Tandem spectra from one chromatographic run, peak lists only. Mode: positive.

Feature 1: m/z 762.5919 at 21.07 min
productMz = [125.0000,167.9802,184.0737,185.0773,186.0780]
I = [1,2,100,23,8]

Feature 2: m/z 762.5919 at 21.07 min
productMz = [184.0193,185.0231,186.0099,441.2042,478.2908,480.3748,484.2383,505.7860,506.4335,719.4802]
I = [100,22,8,3,3,1,1,2,7,4]

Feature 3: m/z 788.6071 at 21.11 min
productMz = [184.0265,185.0697,186.0822,441.2248,484.3207,506.2914,745.5881]
I = [100,23,7,2,1,7,2]

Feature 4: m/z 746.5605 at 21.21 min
productMz = [95.0862,109.1013,135.1177,136.1203,176.9928,184.0737,185.0770,186.0786,248.2452,265.2535,266.2569,267.2616,410.9231,480.7852,550.5889,567.7884,592.5377,603.5400,604.5375,605.5424,623.1741,635.8354]
I = [4,3,2,2,10,100,9,2,3,4,5,3,2,2,2,2,3,5,5,54,2,2]

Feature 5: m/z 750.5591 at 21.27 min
productMz = [146.9821,164.0083,184.0735,185.0770,186.0780,324.0687,359.2607,387.2897,551.3182,607.3921,626.5222,678.7582,694.7097,707.4926]
I = [2,3,100,24,10,1,1,2,1,2,2,1,1,3]

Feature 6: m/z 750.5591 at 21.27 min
productMz = [184.0887,185.0846,186.1682,359.4029,364.3419,386.2963,387.3618,390.4327,392.4064,484.3956,607.4935,608.6716,609.6731,625.6295,626.5852,627.6598,651.7198,663.5563,705.6760,706.6203,707.5693,732.6902]
I = [100,18,5,7,11,4,11,2,9,1,3,2,3,14,30,2,2,21,3,27,27,4]

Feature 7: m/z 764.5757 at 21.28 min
productMz = [184.0251,361.3546,377.3742,378.3102,378.9977,387.3517,404.3256,479.3115,579.7812,623.6547,663.4796,705.5251,706.7251,721.4739,746.5781,764.5838]
I = [3,6,2,100,2,62,30,1,1,5,4,1,2,2,19,2]

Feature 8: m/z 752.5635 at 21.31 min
productMz = [184.0900,363.3521,364.2888,390.3214,391.2057,611.5556,665.5453,693.6666,708.6002,709.5845,734.7375]
I = [2,36,10,100,2,47,2,2,1,2,15]

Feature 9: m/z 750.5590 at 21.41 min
productMz = [101.0285,104.1069,146.9819,154.1834,176.0408,184.0736,185.0770,186.0780,188.8544,279.2671,308.7975,324.0658,365.0305,395.1803,437.1641,462.3332,478.0637,565.7831,609.5271,672.3021,698.3095,733.8861]
I = [1,1,1,1,1,100,28,11,1,1,1,1,1,1,1,4,1,1,1,1,2,1]

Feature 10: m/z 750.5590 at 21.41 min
productMz = [184.0430,185.0847,186.0817,364.3820,387.3335,392.4537,399.3683,462.4178,463.7877,536.6234,587.6495,603.6373,608.7737,625.6011,626.6823,627.4735,629.6600,630.7854,652.5818,663.5770,706.5704,707.6808]
I = [100,45,24,22,5,17,5,16,10,5,14,7,11,7,26,5,22,24,8,51,22,24]

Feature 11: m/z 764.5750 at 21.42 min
productMz = [184.1480,186.0802,306.1833,361.1607,378.3026,387.4453,404.4242,406.3354,462.4974,510.6943,561.6058,579.4977,623.5966,640.5468,644.4677,663.5946,706.6619,731.8437,735.0864,740.2465,743.0429,746.6453]
I = [13,2,2,2,100,50,12,16,6,3,4,4,6,3,6,12,2,2,2,2,4,17]

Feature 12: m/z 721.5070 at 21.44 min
productMz = [104.9955,125.0003,133.0859,163.8577,184.0736,185.0772,186.0781,187.0813,208.1093,247.2048,250.2800,270.8493,291.2296,293.2352,324.0597,465.6549,478.5785,499.5124,691.5286,715.1074]
I = [2,2,7,1,100,45,46,9,2,3,2,2,2,2,2,2,2,2,2,2]

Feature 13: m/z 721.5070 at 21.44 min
productMz = [184.0388,185.0509,186.0154,187.0670,264.2663,309.0524,335.3363,359.2576,466.2682,480.3177,481.5291,482.4183,483.4683,538.6520,579.4151,581.6973,598.4835,663.4470,679.5043,704.1736,705.4199,706.1851]
I = [100,50,66,11,4,7,7,7,5,5,5,6,8,4,11,5,10,36,17,5,81,4]

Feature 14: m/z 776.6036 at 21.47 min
productMz = [184.0737,185.0775,186.0710,392.2864,591.8510,644.9525,652.6505]
I = [100,29,10,1,1,1,3]

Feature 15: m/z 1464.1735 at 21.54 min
productMz = [684.6694,718.7241,720.0542,720.6945,734.6521,742.5986,744.5985,745.5031,758.6360,868.6208,903.7264,927.7446,1404.5798,1405.3186]
I = [1,1,9,100,12,2,71,2,13,1,4,9,1,6]

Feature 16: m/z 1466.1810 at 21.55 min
productMz = [718.9990,720.5773,721.6163,722.6304,734.5797,735.5583,736.6501,744.5549,745.6292,746.6287,758.6380,759.6601,760.7009,844.5568,870.6107,903.6012,904.7493,905.6965,927.7290,928.6617,929.6577,1407.0702]
I = [1,100,75,36,17,6,2,28,60,86,5,10,12,2,1,8,3,2,1,6,7,10]

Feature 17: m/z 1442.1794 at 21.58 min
productMz = [720.5775,721.6224,722.5883,723.2225,734.6166,735.6285,736.6163,903.6012,904.6752,905.7052,1383.2058]
I = [60,100,54,1,8,13,7,4,9,4,4]

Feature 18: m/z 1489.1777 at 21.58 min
productMz = [504.4310,720.5668,721.1947,734.6418,742.6002,743.6088,744.6002,745.6475,746.6199,758.6163,759.5756,760.6252,768.8300,769.7732,770.6331,784.6432,805.6995,903.6339,927.6763,929.6631,953.6788,1431.1588]
I = [2,99,4,13,5,6,69,32,100,13,4,11,3,6,64,13,2,5,9,2,9,12]

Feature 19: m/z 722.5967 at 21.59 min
productMz = [125.0000,184.0736,184.0977,185.0771,186.0779]
I = [1,100,2,28,11]

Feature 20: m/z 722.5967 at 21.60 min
productMz = [184.0021,185.0251,186.0151,483.4921]
I = [100,30,11,1]

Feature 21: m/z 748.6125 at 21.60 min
productMz = [184.0356,185.0390,186.0361,386.3087,483.2378,607.6339,625.5944,705.4836]
I = [100,27,10,2,2,4,3,42]

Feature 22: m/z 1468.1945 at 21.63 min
productMz = [720.6569,721.6659,722.7090,723.7670,734.6046,735.6528,736.5885,746.6329,747.6645,748.6800,760.7959,761.6803,762.6473,807.7635,904.1836,904.8810,905.7554,929.7982,930.7655,931.7828,1408.1178,1409.1840]
I = [58,86,49,2,10,14,7,62,100,54,6,19,6,2,5,5,5,4,6,6,5,11]

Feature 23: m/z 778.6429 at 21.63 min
productMz = [91.0542,93.0701,95.0854,119.0855,121.1014,133.1011,184.0731,283.2640,294.3148,295.3189,296.3216,385.2744,386.2779,387.2806,389.3056,390.2784,392.2918,393.2970,394.3006,490.3672,637.5207,760.5585]
I = [4,4,5,5,4,5,7,5,6,11,5,47,100,64,73,11,11,16,7,4,6,6]

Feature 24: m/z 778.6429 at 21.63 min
productMz = [385.3455,386.3312,387.3127,389.3782,390.3344,392.3328,393.3379,394.3299,490.4076,509.4249,637.6537,735.5981,760.6286]
I = [21,38,31,28,60,70,100,49,2,1,7,2,37]

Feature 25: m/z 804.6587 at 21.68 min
productMz = [184.1022,186.1005,385.4621,387.4002,418.4081,419.4463,420.3429,464.4421,503.5683,504.3941,605.6980,619.6109,663.5754,664.6701,742.9918,744.7424,745.6202,746.7751,761.5292,762.4025,768.4960,786.7630]
I = [5,2,4,4,12,23,10,6,3,2,100,25,35,3,4,2,14,12,35,3,3,6]

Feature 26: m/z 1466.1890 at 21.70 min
productMz = [719.9328,720.6885,734.6426,746.6263,747.2705,760.6205,805.7162,903.1752,903.7792,929.7018,1406.5254,1407.2400]
I = [9,91,13,100,2,12,2,1,5,8,1,5]

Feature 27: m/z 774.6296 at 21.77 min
productMz = [184.0245,185.0112,186.1486,414.3521,464.4016,509.3386,633.5654,651.5574,731.4702]
I = [100,18,5,1,1,1,2,1,17]

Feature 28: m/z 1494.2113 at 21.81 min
productMz = [746.6390,747.6667,748.6656,749.5732,760.6642,761.6509,762.6367,773.7885,832.9807,871.6848,872.6544,929.7625,930.8345,931.7856,1433.8993,1435.1648]
I = [67,100,59,1,9,15,8,1,2,2,1,5,6,6,2,7]

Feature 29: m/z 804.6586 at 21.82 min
productMz = [292.3124,390.2987,415.3403,464.4657,490.3630,491.4408,523.4653,538.3364,605.5294,619.6183,663.6512,746.6365,761.5211,786.6956]
I = [2,100,48,1,2,2,3,1,11,2,7,4,1,13]

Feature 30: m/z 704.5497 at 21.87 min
productMz = [266.3289,267.3121,314.3407,339.3361,340.3589,341.3695,364.3007,365.3228,366.2916,390.3397,391.3701,392.3454,563.6986,685.7969,686.6439]
I = [1,3,2,20,40,24,75,100,62,4,8,5,1,2,43]

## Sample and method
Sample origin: Homo sapiens
Instrument: LTQ Orbitrap Velos
Study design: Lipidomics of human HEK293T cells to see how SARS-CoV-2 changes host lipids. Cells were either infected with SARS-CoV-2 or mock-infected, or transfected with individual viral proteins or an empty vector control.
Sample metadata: time: 48 h; treatment: viral protein orf10 plasmid; material: cells; strain: HEK293T
Study: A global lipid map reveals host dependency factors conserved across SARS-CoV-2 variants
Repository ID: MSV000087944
